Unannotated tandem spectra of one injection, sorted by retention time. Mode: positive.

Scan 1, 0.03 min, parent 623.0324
|mz|Height|
|-----|-----|
|540.0044|100|
|623.0320|89|
|558.0168|40|
|477.9891|29|
|475.9928|26|
|455.9848|20|
|393.9693|20|
|415.9734|14|
|541.0087|14|
|395.9716|12|
|413.9796|12|
|289.9428|12|
|309.9516|11|
|331.9533|11|
|351.9619|11|
|457.9819|9|
|290.9211|9|
|435.9772|8|
|478.0714|8|
|336.9478|7|
|494.0011|7|
|391.9734|7|

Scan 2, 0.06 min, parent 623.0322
|mz|Height|
|-----|-----|
|623.0298|100|
|540.0074|83|
|477.9878|41|
|558.0133|25|
|393.9695|22|
|413.9744|19|
|415.9741|16|
|475.9938|14|
|455.9917|14|
|541.0092|13|
|331.9584|11|
|351.9596|9|
|394.9783|9|
|291.9389|7|
|248.9851|7|
|354.9413|7|
|125.9886|7|
|267.9394|7|
|288.9932|7|
|294.9338|6|
|411.9924|6|
|290.9351|6|

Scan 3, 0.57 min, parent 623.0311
|mz|Height|
|-----|-----|
|540.0066|100|
|623.0312|79|
|455.9849|36|
|477.9871|32|
|558.0142|31|
|541.0035|24|
|393.9681|18|
|475.9926|16|
|351.9595|11|
|415.9737|10|
|269.9396|10|
|331.9534|9|
|311.9464|8|
|291.9386|7|
|349.9639|7|
|411.9823|7|
|125.9883|7|
|413.9779|7|
|123.9946|7|
|212.9077|7|
|353.9578|7|
|602.0208|7|

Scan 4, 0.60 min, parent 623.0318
|mz|Height|
|-----|-----|
|540.0076|100|
|623.0297|84|
|558.0165|40|
|477.9893|35|
|475.9913|33|
|415.9717|21|
|541.0069|21|
|455.9869|21|
|413.9732|19|
|393.9720|15|
|311.9471|13|
|351.9568|12|
|331.9517|11|
|478.9783|10|
|394.0282|9|
|394.9750|9|
|457.9739|8|
|391.9750|8|
|290.9289|8|
|269.9394|8|
|395.9676|8|
|352.9403|7|

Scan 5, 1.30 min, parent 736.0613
|mz|Height|
|-----|-----|
|644.0079|100|
|115.0384|37|
|131.0046|21|
|645.0101|16|
|622.0153|14|
|532.6962|13|
|227.0059|13|
|528.6939|13|
|570.9391|12|
|530.8809|12|
|644.0961|12|
|420.8899|11|
|624.7897|10|
|626.4305|10|
|495.8896|10|
|349.2145|9|
|444.8044|9|
|501.7895|9|
|480.7047|8|
|510.9779|8|
|477.9238|8|
|510.7533|8|

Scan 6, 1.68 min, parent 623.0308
|mz|Height|
|-----|-----|
|540.0048|100|
|623.0310|69|
|558.0225|33|
|477.9897|28|
|455.9893|21|
|475.9926|18|
|393.9699|16|
|541.0107|15|
|415.9723|15|
|559.0142|13|
|329.9552|13|
|351.9586|13|
|413.9751|10|
|185.9446|9|
|331.9550|9|
|291.9400|9|
|289.9404|7|
|246.9172|7|
|457.9765|7|
|269.9349|7|
|292.9304|7|
|311.9460|7|

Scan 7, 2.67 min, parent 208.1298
|mz|Height|
|-----|-----|
|168.0668|100|
|196.0611|21|
|167.0623|20|
|183.0901|16|
|181.0752|10|
|120.0731|8|
|139.1498|8|
|141.0533|8|
|182.0859|8|
|113.0346|7|
|169.0655|7|
|190.0575|6|
|109.0609|6|
|172.0637|5|
|116.0514|5|
|184.1005|5|
|192.0606|5|
|154.0706|5|
|143.0720|5|
|156.0757|4|

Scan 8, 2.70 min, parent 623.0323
|mz|Height|
|-----|-----|
|623.0312|100|
|540.0061|90|
|477.9909|36|
|558.0176|33|
|455.9887|27|
|393.9719|23|
|415.9688|21|
|413.9776|19|
|541.0059|17|
|457.9855|13|
|355.9368|12|
|475.9934|12|
|332.9376|10|
|333.9496|10|
|395.9707|10|
|433.9826|9|
|331.9560|9|
|103.0045|8|
|168.0044|7|
|540.0679|7|
|225.0424|7|
|291.9406|7|

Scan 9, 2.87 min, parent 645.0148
|mz|Height|
|-----|-----|
|509.0119|100|
|225.1200|88|
|203.2468|83|
|217.0922|82|
|645.0150|77|
|547.2652|75|
|253.1301|73|
|419.1790|73|
|612.2773|73|
|344.1698|72|
|595.8909|72|
|643.3550|71|
|314.1640|70|
|254.8314|69|
|512.8762|67|
|385.2129|66|
|416.1726|65|
|556.1223|64|
|501.9683|63|
|530.2493|63|
|455.2031|61|
|187.1094|60|

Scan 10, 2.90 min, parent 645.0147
|mz|Height|
|-----|-----|
|645.0177|100|
|314.9998|43|
|584.2060|40|
|414.2083|38|
|443.2214|38|
|204.1349|38|
|498.2939|37|
|628.2632|37|
|247.1537|36|
|134.0435|36|
|272.1306|35|
|510.0172|34|
|531.0829|34|
|643.1907|34|
|360.1084|33|
|626.2568|33|
|643.3806|32|
|553.9636|31|
|546.1871|31|
|456.2473|30|
|642.2162|30|
|510.9963|28|

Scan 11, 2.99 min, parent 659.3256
|mz|Height|
|-----|-----|
|231.0964|100|
|298.1367|32|
|316.1531|30|
|659.3268|27|
|383.2389|20|
|184.1571|17|
|175.0704|17|
|432.1793|17|
|366.6748|16|
|223.0725|16|
|296.1297|16|
|401.2380|15|
|116.0771|15|
|227.1723|15|
|230.1192|15|
|271.1317|15|
|243.1384|15|
|253.1109|14|
|288.1568|14|
|404.1553|14|
|199.1847|14|
|350.1230|14|

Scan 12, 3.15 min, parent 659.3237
|mz|Height|
|-----|-----|
|316.1478|100|
|231.0972|73|
|298.1406|52|
|131.1160|38|
|401.2335|28|
|344.1792|27|
|270.1504|21|
|297.1794|20|
|395.2103|20|
|173.0905|18|
|402.2399|17|
|383.2199|17|
|659.3239|17|
|299.1470|16|
|203.0724|15|
|146.0285|15|
|618.2486|15|
|381.1584|14|
|86.0963|14|
|294.1153|14|
|657.3074|14|
|224.0685|13|

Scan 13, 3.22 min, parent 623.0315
|mz|Height|
|-----|-----|
|623.0319|100|
|540.0051|89|
|558.0180|44|
|477.9907|26|
|541.0070|18|
|455.9868|17|
|393.9660|17|
|457.9802|15|
|333.9470|12|
|475.9976|11|
|413.9724|11|
|191.9578|10|
|331.9572|9|
|354.9393|9|
|329.9523|9|
|228.9730|8|
|478.9875|8|
|415.9753|8|
|113.0728|7|
|287.9513|7|
|351.9634|7|
|290.0090|7|

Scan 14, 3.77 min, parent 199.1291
|mz|Height|
|-----|-----|
|184.0732|100|
|172.0767|27|
|159.0663|22|
|183.0717|22|
|156.0817|17|
|185.0819|16|
|166.0678|16|
|158.0655|14|
|106.9558|13|
|135.0557|12|
|157.0807|12|
|117.0795|12|
|173.0878|11|
|168.0800|11|
|184.1060|10|
|72.9332|10|
|177.0330|9|
|128.0633|9|
|116.0451|9|
|155.0543|9|
|170.1037|9|
|129.0686|9|

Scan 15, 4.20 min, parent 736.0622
|mz|Height|
|-----|-----|
|644.0106|100|
|449.2004|15|
|115.0322|13|
|199.1751|13|
|520.2447|13|
|211.0832|13|
|565.0787|12|
|622.0285|12|
|112.0477|12|
|281.9002|12|
|496.2659|12|
|609.0301|12|
|150.0628|12|
|480.2429|12|
|51.9060|11|
|502.9083|11|
|530.8626|11|
|284.9322|11|
|445.8111|11|
|613.2612|11|
|463.9388|10|
|591.9521|10|

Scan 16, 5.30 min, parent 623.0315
|mz|Height|
|-----|-----|
|540.0071|100|
|623.0302|82|
|477.9900|45|
|558.0146|41|
|455.9894|30|
|413.9791|20|
|393.9673|17|
|351.9600|17|
|456.9883|15|
|457.9877|14|
|331.9515|14|
|415.9735|14|
|475.9920|13|
|458.9827|12|
|349.9649|11|
|495.9979|11|
|411.9842|10|
|394.9734|10|
|540.9979|10|
|542.0129|9|
|353.9659|9|
|602.0185|9|

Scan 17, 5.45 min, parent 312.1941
|mz|Height|
|-----|-----|
|159.0667|100|
|184.0761|74|
|183.0676|71|
|198.0899|66|
|210.0913|61|
|222.0891|48|
|172.0720|42|
|312.1983|33|
|200.1033|28|
|199.0953|26|
|185.0801|26|
|160.0736|23|
|196.0780|20|
|224.1058|17|
|177.0542|17|
|92.0733|17|
|294.1823|16|
|237.1105|16|
|225.1118|16|
|174.8997|15|
|227.1738|15|
|129.0754|15|

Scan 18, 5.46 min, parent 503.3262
|mz|Height|
|-----|-----|
|260.1636|100|
|244.1692|77|
|245.1724|36|
|261.1651|33|
|91.0481|9|
|262.0020|9|
|246.1733|9|
|127.1023|8|
|423.0216|8|
|257.8262|8|
|415.0178|8|
|243.1541|8|
|244.2123|8|
|167.0273|7|
|162.0576|7|
|242.1472|7|
|294.8964|7|
|356.8226|7|
|323.1236|7|
|372.0543|7|
|185.0837|7|
|200.1189|7|

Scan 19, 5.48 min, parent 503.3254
|mz|Height|
|-----|-----|
|260.1631|100|
|244.1680|94|
|245.1695|37|
|261.1665|22|
|242.1528|12|
|246.1765|11|
|224.1072|8|
|104.9667|7|
|202.1093|7|
|123.1180|6|
|262.1534|6|
|217.0220|6|
|249.1547|6|
|313.0518|6|
|173.0801|5|
|233.0205|5|
|267.1236|5|
|331.2245|5|
|100.9650|5|
|161.8477|5|
|353.7059|5|
|399.2157|5|

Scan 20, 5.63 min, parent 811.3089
|mz|Height|
|-----|-----|
|425.1374|100|
|427.1328|29|
|426.1407|27|
|678.9739|12|
|423.0223|11|
|655.9160|11|
|570.2233|11|
|644.8948|10|
|667.3952|9|
|622.0394|9|
|425.2166|8|
|306.9065|8|
|520.9941|8|
|750.3741|8|
|586.9583|8|
|552.5383|7|
|194.0746|7|
|332.1952|7|
|553.5242|7|
|718.8839|7|
|734.9891|7|
|240.1263|7|

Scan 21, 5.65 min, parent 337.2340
|mz|Height|
|-----|-----|
|162.0533|100|
|174.0554|24|
|144.0399|12|
|158.0566|10|
|163.0597|10|
|117.0625|10|
|120.0459|9|
|99.0427|9|
|102.0887|9|
|257.2235|8|
|185.0758|8|
|95.0829|7|
|146.0599|7|
|335.1288|7|
|102.0265|7|
|156.1008|7|
|208.9862|7|
|228.1458|7|
|151.0093|7|
|154.0660|7|
|228.1158|7|
|140.0849|6|

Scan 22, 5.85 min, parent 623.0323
|mz|Height|
|-----|-----|
|623.0328|100|
|540.0052|92|
|558.0146|36|
|413.9764|32|
|477.9905|31|
|475.9925|25|
|415.9742|21|
|393.9699|20|
|455.9860|20|
|331.9517|18|
|292.9199|15|
|541.0074|14|
|289.9419|14|
|457.9825|13|
|125.9891|12|
|226.9753|11|
|559.0144|11|
|311.9492|10|
|269.9325|10|
|478.9894|9|
|291.9332|8|
|351.9542|8|

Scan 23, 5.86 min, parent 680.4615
|mz|Height|
|-----|-----|
|680.4623|100|
|622.0355|58|
|120.0711|21|
|258.2094|21|
|391.0245|20|
|271.8323|19|
|453.1994|19|
|239.0951|18|
|311.0010|17|
|87.0767|17|
|117.9955|17|
|245.1265|16|
|454.1877|16|
|275.0108|16|
|379.0307|15|
|421.2409|15|
|269.2167|15|
|339.1874|15|
|433.1350|15|
|301.1075|15|
|115.0493|14|
|539.1991|14|

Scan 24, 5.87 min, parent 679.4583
|mz|Height|
|-----|-----|
|679.4606|100|
|437.1931|16|
|564.4747|14|
|284.1844|12|
|588.7795|12|
|118.0906|12|
|177.1336|12|
|413.9456|12|
|173.0749|11|
|370.0825|11|
|373.0061|11|
|351.2126|11|
|199.1781|10|
|258.8680|10|
|488.8943|10|
|588.9821|10|
|451.1622|10|
|397.0383|9|
|480.8273|9|
|626.7397|9|
|472.9960|9|
|495.0096|9|

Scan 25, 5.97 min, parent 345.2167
|mz|Height|
|-----|-----|
|313.1910|100|
|314.1910|22|
|200.0570|21|
|174.0775|18|
|172.0627|12|
|213.0676|12|
|187.0829|7|
|285.1964|6|
|146.0587|6|
|188.0881|6|
|201.0591|5|
|201.1011|5|
|326.2455|4|
|315.1985|4|
|345.2161|4|

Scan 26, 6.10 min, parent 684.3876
|mz|Height|
|-----|-----|
|270.1848|100|
|271.1864|19|
|437.1933|17|
|268.1693|10|
|274.1357|5|

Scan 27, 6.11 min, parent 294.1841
|mz|Height|
|-----|-----|
|184.0755|100|
|159.0656|38|
|185.0796|36|
|172.0753|24|
|130.0621|13|
|73.9042|9|
|168.0811|9|
|148.9716|8|
|185.1543|8|
|169.0835|8|
|226.1176|7|
|198.0914|7|
|176.0638|6|
|131.0046|6|
|294.1803|6|
|260.0785|6|
|104.0484|6|
|184.1071|6|
|212.0637|6|
|258.1439|6|
|173.0780|6|
|183.9687|6|

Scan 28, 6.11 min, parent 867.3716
|mz|Height|
|-----|-----|
|453.1673|100|
|437.1977|30|
|454.1711|29|
|455.1658|8|
|453.2234|8|
|131.0046|7|
|530.1492|6|
|580.4073|6|
|832.2673|5|
|405.1759|5|
|453.0898|5|
|458.1901|5|
|670.9584|5|
|453.2887|5|
|152.9773|4|
|264.9903|4|
|169.0167|4|
|434.7214|4|
|649.4762|4|
|389.2855|4|

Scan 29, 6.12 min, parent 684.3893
|mz|Height|
|-----|-----|
|270.1848|100|
|437.1923|24|
|271.1854|24|
|268.1670|19|
|438.1961|14|
|574.5651|13|
|274.1447|12|
|607.0655|11|
|270.2244|10|
|272.2077|10|
|270.1425|9|
|230.0805|8|
|439.2068|8|
|489.1979|8|
|268.2166|8|
|415.2207|8|
|409.4284|8|
|316.2855|8|
|462.1729|7|
|335.2053|7|
|237.2393|7|
|343.2010|7|

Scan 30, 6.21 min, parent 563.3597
|mz|Height|
|-----|-----|
|294.1817|100|
|292.1636|66|
|295.1860|29|
|273.1975|19|
|289.1956|11|
|289.9303|11|
|275.2120|11|
|296.2157|10|
|243.1108|10|
|310.1764|10|
|310.8714|10|
|304.9972|9|
|250.9684|9|
|272.0651|9|
|291.1840|9|
|112.1172|8|
|291.1569|8|
|250.0089|8|
|296.1917|7|
|293.1037|7|
|335.2050|7|
|311.9343|7|

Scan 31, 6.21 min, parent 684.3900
|mz|Height|
|-----|-----|
|272.1994|100|
|270.1853|67|
|271.1847|34|
|274.2018|18|
|87.0433|13|
|622.0254|12|
|272.2914|12|
|299.0656|12|
|176.0729|10|
|549.3274|10|
|449.3103|10|
|342.7185|10|
|613.3257|9|
|91.1222|9|
|556.0194|9|
|377.0017|9|
|243.1418|9|
|383.1480|9|
|437.1864|9|
|494.9431|9|
|342.9578|9|
|238.8892|8|

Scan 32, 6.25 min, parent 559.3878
|mz|Height|
|-----|-----|
|288.1953|100|
|272.2001|90|
|270.1843|32|
|273.2036|21|
|289.1964|17|
|271.1884|11|

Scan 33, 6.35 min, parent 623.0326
|mz|Height|
|-----|-----|
|623.0327|100|
|540.0088|92|
|558.0206|35|
|477.9868|29|
|393.9700|17|
|415.9756|14|
|457.9831|14|
|475.9929|12|
|333.9471|12|
|274.9302|12|
|354.9371|10|
|247.9325|10|
|310.9906|10|
|455.9835|10|
|413.9744|10|
|416.9691|9|
|227.9915|9|
|620.9504|9|
|287.9571|8|
|289.9439|8|
|269.9281|8|
|353.9616|8|

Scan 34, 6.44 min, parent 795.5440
|mz|Height|
|-----|-----|
|795.5457|100|
|679.0509|11|
|154.9975|11|
|233.1814|10|
|521.9287|10|
|677.0580|10|
|119.1167|10|
|119.0929|10|
|588.8566|9|
|793.3635|9|
|598.7626|9|
|165.9706|9|
|755.9487|9|
|711.2711|9|
|115.9595|8|
|154.0215|8|
|217.0250|8|
|391.0522|8|
|716.9763|8|
|434.2612|8|
|537.0320|8|
|564.5198|8|

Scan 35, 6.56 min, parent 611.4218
|mz|Height|
|-----|-----|
|298.2166|100|
|314.2122|71|
|315.2130|31|
|299.2172|20|
|296.1989|12|
|489.1406|11|
|365.2533|11|
|245.0084|10|
|151.0044|10|
|286.1350|9|
|302.2056|9|
|278.1848|9|
|162.0563|9|
|204.9994|9|
|391.1270|8|
|476.0576|8|
|300.2253|8|
|316.2130|8|
|355.1764|8|
|300.1874|7|
|95.0809|7|
|439.3923|7|

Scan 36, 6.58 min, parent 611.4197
|mz|Height|
|-----|-----|
|298.2138|100|
|314.2113|76|
|296.2013|23|
|299.2216|19|
|202.1093|15|
|124.0815|13|
|355.1613|11|
|315.2159|11|
|372.1596|11|
|103.9267|11|
|435.9362|10|
|479.1592|10|
|542.1251|10|
|207.8181|9|
|151.0263|9|
|468.1233|9|
|282.2811|9|
|297.2190|8|
|551.2906|8|
|155.0123|8|
|300.9007|8|
|517.1846|8|

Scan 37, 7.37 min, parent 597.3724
|mz|Height|
|-----|-----|
|319.2233|100|
|301.1405|25|
|320.2254|24|
|595.3757|18|
|297.0544|5|
|302.1446|5|
|243.0672|4|
|135.1181|4|

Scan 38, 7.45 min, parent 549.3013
|mz|Height|
|-----|-----|
|379.1696|100|
|233.1111|24|
|380.1738|22|
|149.0154|16|
|177.1120|9|
|341.2009|9|
|274.1418|8|
|501.4395|8|
|253.1054|8|
|248.2146|7|
|133.0972|7|
|316.2010|7|
|395.1873|7|
|104.9917|7|
|250.1759|7|
|270.1998|6|
|381.1745|6|
|215.1026|6|
|269.0737|6|
|429.0950|6|
|449.3026|6|
|199.0970|6|

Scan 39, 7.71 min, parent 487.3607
|mz|Height|
|-----|-----|
|487.3574|100|
|140.0659|13|
|247.1441|13|
|448.2699|12|
|380.1924|12|
|222.1621|11|
|315.1548|11|
|461.0661|11|
|214.0422|10|
|317.2155|10|
|296.1984|9|
|421.1306|9|
|203.0485|9|
|122.0043|9|
|341.3544|8|
|85.0976|8|
|372.3533|8|
|446.0085|7|
|140.0824|6|

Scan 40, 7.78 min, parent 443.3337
|mz|Height|
|-----|-----|
|443.3355|100|
|283.2614|23|
|270.1879|10|
|172.9677|9|
|81.0664|9|
|306.9899|8|
|319.2585|8|
|329.1982|8|
|213.0201|8|
|341.3224|7|
|255.7782|7|
|340.3199|7|
|256.0866|7|
|331.1487|6|
|263.1232|6|
|284.1613|6|
|302.1781|6|
|324.1718|6|
|367.2887|5|
|367.3420|5|
|142.9463|5|
|382.0246|5|

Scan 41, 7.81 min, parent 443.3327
|mz|Height|
|-----|-----|
|443.3332|100|
|283.2609|17|
|270.9941|11|
|104.1010|9|
|270.1897|9|
|340.3231|9|
|347.1452|9|
|441.4154|9|
|399.2411|8|
|181.1217|8|
|102.0882|8|
|284.2655|8|
|282.1825|8|
|177.0543|7|
|182.1236|7|
|320.8730|7|
|440.4070|6|
|102.1228|6|
|302.9871|6|
|347.1748|6|
|357.2022|6|
|425.3432|6|

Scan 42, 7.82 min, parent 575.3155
|mz|Height|
|-----|-----|
|379.1694|100|
|219.1386|12|
|379.6774|12|
|573.3647|12|
|380.1720|11|
|177.1680|10|
|202.8476|10|
|381.1818|10|
|114.0876|10|
|380.2160|10|
|73.9469|9|
|233.1159|9|
|265.1196|9|
|487.0325|9|
|229.9960|9|
|369.2455|9|
|143.0746|8|
|233.0661|8|
|302.1718|8|
|424.2411|8|
|241.1097|7|
|104.9914|7|

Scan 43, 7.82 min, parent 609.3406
|mz|Height|
|-----|-----|
|609.3395|100|
|379.1703|11|
|243.1574|10|
|137.1313|10|
|564.9896|10|
|239.9751|8|
|492.8007|8|
|356.7327|8|
|551.2488|8|
|77.0211|8|
|231.0886|8|
|181.0067|7|
|113.0580|7|
|186.1455|7|
|199.0631|7|
|481.4159|7|
|531.0189|7|
|305.0216|7|
|328.2682|7|
|391.1702|7|
|250.0687|6|
|287.1177|6|

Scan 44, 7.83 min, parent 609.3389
|mz|Height|
|-----|-----|
|609.3373|100|
|415.1842|13|
|380.1774|12|
|194.0357|12|
|184.0658|11|
|403.2255|11|
|263.8750|11|
|457.1779|10|
|287.1111|10|
|302.1400|10|
|271.1120|9|
|305.1119|9|
|163.0767|9|
|308.2170|9|
|356.2562|8|
|319.0809|8|
|263.0426|8|
|371.1580|8|
|543.3340|8|
|524.4387|7|
|607.3181|7|
|353.2945|6|

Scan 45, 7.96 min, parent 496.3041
|mz|Height|
|-----|-----|
|260.1640|100|
|261.1648|28|
|245.2263|11|
|179.0756|11|
|162.0502|10|
|112.1089|10|
|437.3224|10|
|311.2502|10|
|391.7524|9|
|216.1240|9|
|237.1107|9|
|329.1982|9|
|169.0218|9|
|307.8647|9|
|381.1780|9|
|119.0821|8|
|209.1126|8|
|333.1267|8|
|260.2772|8|
|265.1423|8|
|388.2703|8|
|408.2988|7|

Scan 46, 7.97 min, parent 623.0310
|mz|Height|
|-----|-----|
|623.0286|100|
|540.0059|72|
|476.9937|23|
|455.9921|22|
|248.9822|22|
|558.0149|18|
|393.9698|18|
|331.9545|17|
|475.9961|15|
|413.9789|13|
|415.9716|13|
|477.9904|12|
|541.0016|12|
|373.9598|10|
|353.9621|10|
|457.9814|10|
|391.9806|10|
|542.0160|10|
|84.9291|10|
|414.0265|10|
|621.4043|9|
|607.6628|9|

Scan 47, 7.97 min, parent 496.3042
|mz|Height|
|-----|-----|
|260.1648|100|
|261.1718|14|
|262.1650|10|
|148.8066|7|
|173.0775|7|
|214.1966|7|
|149.1317|7|
|222.9749|7|
|162.0529|6|
|228.0706|6|
|227.0571|6|
|50.9239|6|
|357.2210|6|
|184.0738|6|
|185.1082|6|
|140.9733|5|
|354.2441|5|
|341.2960|5|
|234.0687|5|
|435.3555|5|
|437.1990|5|
|416.2298|5|

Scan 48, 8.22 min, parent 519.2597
|mz|Height|
|-----|-----|
|519.2625|100|
|251.0514|30|
|308.1101|21|
|185.0865|16|
|242.1540|16|
|516.3507|15|
|363.1604|14|
|87.0415|13|
|363.2688|13|
|181.0842|13|
|246.9193|12|
|254.0546|12|
|131.0295|12|
|233.0387|11|
|289.1421|11|
|181.1136|11|
|213.1185|11|
|420.2280|11|
|373.7971|11|
|513.0923|10|
|424.3842|10|
|457.9174|10|

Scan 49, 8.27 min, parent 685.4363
|mz|Height|
|-----|-----|
|353.2650|100|
|685.4320|25|
|354.2720|18|
|397.0704|11|
|351.2502|11|
|173.0175|8|
|352.2569|8|
|164.1091|8|
|123.1115|7|
|495.2844|7|
|547.4615|7|
|355.1767|7|
|353.3284|7|
|99.1180|7|
|371.1698|7|
|169.0969|6|
|346.0168|6|
|496.2581|6|
|181.1915|6|
|263.0815|6|
|359.2230|6|
|439.1635|6|

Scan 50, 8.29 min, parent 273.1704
|mz|Height|
|-----|-----|
|175.0622|100|
|174.0518|36|
|188.0709|32|
|146.0587|29|
|258.1591|20|
|137.0733|19|
|121.0578|18|
|176.0771|18|
|202.0809|18|
|174.0702|16|
|164.0606|15|
|216.0997|15|
|173.0619|15|
|59.0345|14|
|163.0640|14|
|117.9158|14|
|186.0515|14|
|157.0511|14|
|171.0697|14|
|173.9941|14|
|200.0748|13|
|104.0464|13|

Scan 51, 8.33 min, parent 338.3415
|mz|Height|
|-----|-----|
|224.1269|100|
|336.2558|18|
|195.0895|14|
|322.3530|14|
|152.1056|11|
|107.0918|10|
|112.0859|8|
|57.0070|8|
|119.0909|8|
|203.1198|8|
|150.0876|7|
|196.0905|7|
|114.0857|7|
|194.0803|7|
|166.1143|7|
|224.1642|7|
|226.1289|7|
|136.1092|7|
|167.1099|7|
|81.0665|6|
|224.0957|6|
|95.0830|6|

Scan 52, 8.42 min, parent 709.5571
|mz|Height|
|-----|-----|
|353.2657|100|
|379.2806|88|
|354.2652|33|
|380.2846|28|
|181.1538|9|
|333.9943|9|
|111.0757|9|
|329.9920|8|
|707.9669|8|
|527.3561|7|
|192.1104|7|
|350.2721|7|
|163.1452|7|
|230.0955|7|
|351.2299|7|
|199.1641|7|
|322.8023|7|
|411.4620|7|
|565.5378|7|
|706.4391|7|
|350.3228|7|
|425.3432|6|

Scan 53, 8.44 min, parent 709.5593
|mz|Height|
|-----|-----|
|353.2651|100|
|379.2807|69|
|380.2870|20|
|354.2695|18|
|381.2855|9|
|184.0721|6|
|286.1856|6|
|219.1829|6|
|147.9133|5|
|336.3382|5|
|179.0358|5|
|356.7930|5|
|383.1483|5|
|109.9660|5|
|357.1536|5|
|333.9818|5|
|378.2828|5|
|199.1698|5|
|285.2918|5|
|351.2426|5|
|118.0496|5|
|141.1740|5|

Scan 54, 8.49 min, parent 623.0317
|mz|Height|
|-----|-----|
|623.0309|100|
|540.0045|68|
|477.9852|40|
|457.9789|27|
|558.0211|27|
|455.9836|20|
|264.2693|16|
|331.9602|15|
|541.0085|15|
|99.9966|14|
|540.0813|13|
|475.9929|12|
|333.9432|11|
|141.0582|11|
|291.9429|11|
|394.9891|10|
|263.2359|10|
|252.2708|10|
|103.0066|9|
|419.3257|9|
|352.0363|9|
|551.6035|9|

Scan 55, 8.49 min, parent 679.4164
|mz|Height|
|-----|-----|
|679.4160|100|
|353.2690|12|
|607.3809|12|
|551.3312|10|
|677.4035|8|
|496.2666|8|
|415.1733|7|
|149.1245|7|
|291.1671|7|
|323.1793|7|
|267.1239|7|
|321.2579|6|
|349.2049|6|
|552.3370|6|
|563.4550|6|
|184.0738|6|
|269.1320|6|
|663.4598|5|
|416.1795|5|
|155.0124|5|
|274.1512|5|
|381.2562|5|

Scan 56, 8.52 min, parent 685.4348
|mz|Height|
|-----|-----|
|685.4321|100|
|353.2664|35|
|325.2094|30|
|274.8266|23|
|286.1823|22|
|547.4681|21|
|351.2874|21|
|387.0494|21|
|553.3234|20|
|336.0175|19|
|138.9017|19|
|327.2299|18|
|497.2327|18|
|625.2879|18|
|230.1439|17|
|359.0910|17|
|399.2400|17|
|346.0759|17|
|452.1722|17|
|552.3466|17|
|216.1008|16|
|325.2635|16|

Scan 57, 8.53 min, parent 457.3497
|mz|Height|
|-----|-----|
|457.3475|100|
|277.2144|16|
|439.1759|15|
|109.0964|15|
|209.1242|13|
|155.0100|12|
|130.0644|12|
|305.0149|12|
|438.3445|12|
|339.2794|11|
|345.9243|11|
|171.0100|11|
|239.1231|11|
|244.2313|11|
|281.1169|10|
|275.1332|10|
|257.2492|10|
|440.3473|10|
|278.0623|9|
|383.3352|9|
|325.2106|8|
|155.0991|8|

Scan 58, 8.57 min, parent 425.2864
|mz|Height|
|-----|-----|
|425.2863|100|
|184.0710|8|
|217.1245|7|
|153.0534|7|
|163.1070|7|
|305.2054|7|
|121.0994|6|
|158.0989|6|
|124.0483|6|
|95.0808|6|
|405.3435|6|
|146.0573|6|
|253.1744|6|
|136.1205|6|
|225.1439|6|
|326.3044|5|
|422.0695|5|
|323.2236|5|
|386.1811|5|
|159.1179|5|
|327.3250|5|
|279.0008|5|

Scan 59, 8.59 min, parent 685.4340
|mz|Height|
|-----|-----|
|685.4300|100|
|379.2785|18|
|664.4526|17|
|276.1230|15|
|571.4100|15|
|237.2881|14|
|552.5029|14|
|498.2966|14|
|268.9983|13|
|331.2534|13|
|379.3095|13|
|257.0736|13|
|319.2619|12|
|561.3524|12|
|264.2624|11|
|353.2563|11|
|184.0738|11|
|274.0656|11|
|542.2870|11|
|552.3367|11|
|553.3356|11|
|551.4977|11|

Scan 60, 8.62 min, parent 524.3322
|mz|Height|
|-----|-----|
|288.1961|100|
|289.1986|53|
|524.3317|25|
|286.1780|21|
|455.2838|16|
|122.9790|15|
|405.0954|13|
|442.2341|13|
|138.0661|12|
|87.0412|12|
|242.8474|12|
|125.1355|12|
|220.2139|12|
|406.3167|11|
|175.0575|11|
|379.2798|11|
|387.2053|11|
|343.1049|10|
|410.3012|10|
|299.1652|10|
|388.1837|10|
|123.0363|10|

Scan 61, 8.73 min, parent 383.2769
|mz|Height|
|-----|-----|
|159.0686|100|
|323.1707|44|
|116.9679|37|
|181.1594|35|
|248.1051|33|
|311.7874|33|
|172.0718|33|
|119.0844|32|
|269.1552|29|
|87.9192|28|
|217.1864|28|
|278.2813|28|
|95.0829|28|
|187.1533|27|
|367.2967|26|
|184.0736|25|
|260.1556|25|
|116.0325|25|
|299.2139|24|
|173.0803|23|
|324.3260|23|
|383.2812|23|

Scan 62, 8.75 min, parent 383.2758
|mz|Height|
|-----|-----|
|172.0761|100|
|159.0668|96|
|242.1565|75|
|383.2729|57|
|173.0826|49|
|172.0460|41|
|233.0661|37|
|214.7614|35|
|186.0858|32|
|140.1813|31|
|214.1178|31|
|228.1377|30|
|324.3272|28|
|326.2472|28|
|164.9222|27|
|230.0141|27|
|302.2090|27|
|102.0887|26|
|310.3004|26|
|161.0773|26|
|350.2223|26|
|264.2593|25|

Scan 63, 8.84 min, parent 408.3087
|mz|Height|
|-----|-----|
|184.0722|100|
|316.9541|41|
|264.2691|41|
|162.1363|34|
|120.0472|33|
|128.0387|32|
|332.9744|31|
|269.2202|30|
|156.9913|30|
|82.0646|28|
|105.0647|28|
|292.8385|27|
|252.1889|27|
|266.1768|27|
|363.0609|26|
|193.0291|24|
|183.0936|24|
|388.2665|24|
|124.9979|21|
|250.1767|20|
|251.1766|20|
|385.8300|20|

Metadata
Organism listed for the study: Homo sapiens
MS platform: maXis
Preparation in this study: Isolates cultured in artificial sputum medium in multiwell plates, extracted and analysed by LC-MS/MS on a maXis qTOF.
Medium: artificial sputum medium
Material: culture
Project: CF Strains ASM Media
